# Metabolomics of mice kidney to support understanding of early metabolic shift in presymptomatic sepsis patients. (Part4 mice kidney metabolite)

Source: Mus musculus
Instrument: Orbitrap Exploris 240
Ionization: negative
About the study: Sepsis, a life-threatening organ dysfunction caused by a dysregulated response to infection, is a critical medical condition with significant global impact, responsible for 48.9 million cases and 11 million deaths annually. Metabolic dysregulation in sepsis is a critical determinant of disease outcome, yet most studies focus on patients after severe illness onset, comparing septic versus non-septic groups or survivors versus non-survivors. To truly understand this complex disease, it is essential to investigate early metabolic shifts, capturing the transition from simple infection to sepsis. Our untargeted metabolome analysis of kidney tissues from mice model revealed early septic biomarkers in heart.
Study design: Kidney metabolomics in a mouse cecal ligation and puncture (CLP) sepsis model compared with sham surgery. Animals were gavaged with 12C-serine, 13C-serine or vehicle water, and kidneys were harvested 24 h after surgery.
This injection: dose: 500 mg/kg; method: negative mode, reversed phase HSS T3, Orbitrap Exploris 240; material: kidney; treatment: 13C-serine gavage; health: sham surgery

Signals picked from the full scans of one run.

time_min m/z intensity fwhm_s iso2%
9.08 436.132 8.0e5 5 29
9.08 446.161 7.0e5 5 -
9.08 472.109 5.5e5 5 60
9.08 393.249 4.3e5 5 -
9.16 421.227 3.6e6 4 4
9.17 397.226 1.0e6 3 -
9.18 100.934 5.1e6 5 -
9.18 129.936 1.5e6 89 -
9.18 101.934 5.8e5 16 -
9.18 200.859 4.9e5 3 -
9.23 145.931 5.1e6 10 -
9.23 101.941 5.7e5 114 -
9.23 200.859 3.5e5 3 -
9.26 441.253 8.1e5 4 -
9.26 398.072 5.5e5 3 63
9.26 408.101 3.5e5 3 32
9.27 100.934 3.8e6 6 -
9.34 485.279 4.5e5 4 -
9.35 145.931 3.5e6 22 -
9.40 293.179 1.5e6 4 5
9.42 325.184 4.6e6 7 3
9.61 100.934 3.6e6 20 -
9.70 145.931 4.1e6 7 -
9.70 100.934 3.6e6 3 -
9.70 200.859 1.9e6 3 -
9.70 212.911 4.0e5 3 -
9.77 100.934 3.6e6 4 -
9.79 145.931 2.9e6 4 -
9.86 145.931 4.1e6 15 -
9.86 200.859 1.7e6 3 -
9.92 337.206 4.7e5 5 -
9.93 100.934 3.1e6 11 -
9.94 119.908 3.7e5 61 -
9.98 606.039 4.0e5 4 32
10.01 339.200 1.8e6 7 4
10.05 100.934 2.5e6 5 -
10.05 68.996 1.4e6 18 -
10.05 328.098 4.7e5 4 -
10.15 145.931 3.9e6 7 -
10.15 68.996 1.2e6 7 -
10.15 200.859 5.3e5 3 -
10.26 100.934 3.3e6 13 -
10.26 145.931 2.5e6 7 -
10.31 145.931 2.9e6 5 -
10.32 100.934 2.0e6 5 -
10.43 100.934 3.3e6 10 -
10.58 145.931 2.5e6 15 -
10.60 100.934 3.1e6 5 -
10.65 68.996 1.3e6 47 -
10.73 100.934 7.8e6 3 -
10.73 145.931 3.6e6 13 -
10.73 101.934 7.9e5 3 -
10.73 200.859 7.1e5 3 -
10.73 98.939 3.7e5 3 -
10.93 145.931 4.1e6 7 -
11.08 145.931 4.4e6 12 -
11.08 200.859 1.1e6 3 -
11.13 125.873 1.5e6 147 -
11.20 145.931 2.8e6 5 -
11.25 145.931 3.3e6 7 -
11.43 100.934 3.2e6 12 -
11.67 145.931 2.6e6 22 -
11.70 119.908 3.9e5 95 -
11.76 145.931 2.4e6 4 -
11.83 145.931 3.8e6 9 -
11.85 68.996 1.2e6 53 -
11.92 125.873 1.6e6 155 -
11.98 100.934 6.6e6 3 -
11.98 145.931 4.8e6 9 -
11.98 200.859 1.6e6 3 -
11.98 101.934 7.5e5 3 -
11.98 352.853 6.3e5 3 -
11.98 115.921 5.0e5 3 -
12.10 100.934 3.3e6 10 -
12.15 145.931 2.3e6 3 -
12.34 145.931 2.7e6 12 -
12.35 100.934 3.6e6 16 -
12.43 145.931 4.0e6 22 -
12.43 200.859 3.9e5 3 -
12.53 100.934 3.7e6 7 -
12.53 119.908 3.8e5 99 -
12.69 100.934 3.5e6 10 -
12.78 100.934 2.1e6 4 -
12.91 100.934 3.5e6 8 -
12.95 100.934 4.6e6 5 -
12.95 145.931 2.9e6 14 -
13.00 68.996 1.3e6 111 -
13.01 454.135 4.7e5 7 54
13.01 464.164 3.4e5 6 36
13.02 101.934 4.2e5 5 -
13.09 100.934 9.4e6 3 -
13.09 145.931 4.9e6 17 -
13.09 200.859 1.1e6 3 -
13.09 352.854 8.6e5 3 -
13.09 101.941 7.1e5 205 -
13.09 98.939 4.4e5 3 -
13.09 132.923 4.1e5 3 -
13.31 145.931 3.3e6 5 -
13.42 145.931 2.8e6 7 -
13.55 145.931 4.8e6 12 -
13.55 200.859 8.4e5 3 -
13.55 529.802 5.3e5 3 -
13.71 100.934 6.7e6 4 -
13.71 145.931 5.0e6 4 -
13.71 200.859 5.8e5 3 -
13.75 145.931 3.2e6 13 -
13.90 100.934 2.6e6 3 -
13.90 125.873 1.4e6 3 -
13.94 145.931 3.4e6 9 -
14.02 100.934 3.9e6 7 -
14.15 145.931 4.0e6 7 -
14.20 100.934 1.2e7 2 -
14.20 129.936 2.2e6 44 -
14.20 115.921 9.2e5 3 -
14.20 132.923 4.2e5 3 -
14.22 125.873 1.6e6 46 -
14.26 200.859 4.7e6 5 -
14.26 132.923 1.3e6 3 -
14.26 98.939 1.1e6 3 -
14.26 201.859 1.1e6 5 -
14.26 85.947 1.0e6 5 -
14.26 352.853 8.7e5 7 -
14.26 212.911 5.3e5 5 -
14.26 183.856 5.3e5 5 -
14.26 198.864 5.1e5 9 -
14.26 119.908 5.1e5 48 -
14.26 230.869 4.1e5 6 -
14.26 130.937 3.7e5 6 -
14.26 199.851 3.7e5 6 -
14.31 100.934 2.3e7 3 -
14.31 144.923 5.1e6 3 -
14.31 129.936 3.2e6 5 -
14.31 101.934 2.7e6 3 -
14.31 132.923 1.4e6 3 -
14.31 173.926 1.3e6 7 -
14.31 116.929 1.1e6 3 -
14.31 99.926 8.8e5 3 -
14.31 145.924 5.6e5 5 -
14.31 158.939 5.4e5 3 -
14.31 102.932 5.0e5 3 -
14.31 114.949 3.9e5 3 -
14.31 146.923 3.6e5 3 -
14.35 145.931 5.7e6 18 -
14.35 200.859 1.8e6 3 -
14.35 201.859 3.9e5 3 -
14.43 68.996 1.5e6 55 -
14.43 425.170 3.4e5 14 -
14.45 412.192 1.1e6 12 6
14.70 145.931 4.1e6 11 -
14.83 145.931 3.8e6 4 -
14.83 200.859 1.2e6 3 -
14.85 119.908 4.0e5 26 -
14.92 145.931 3.1e6 5 -
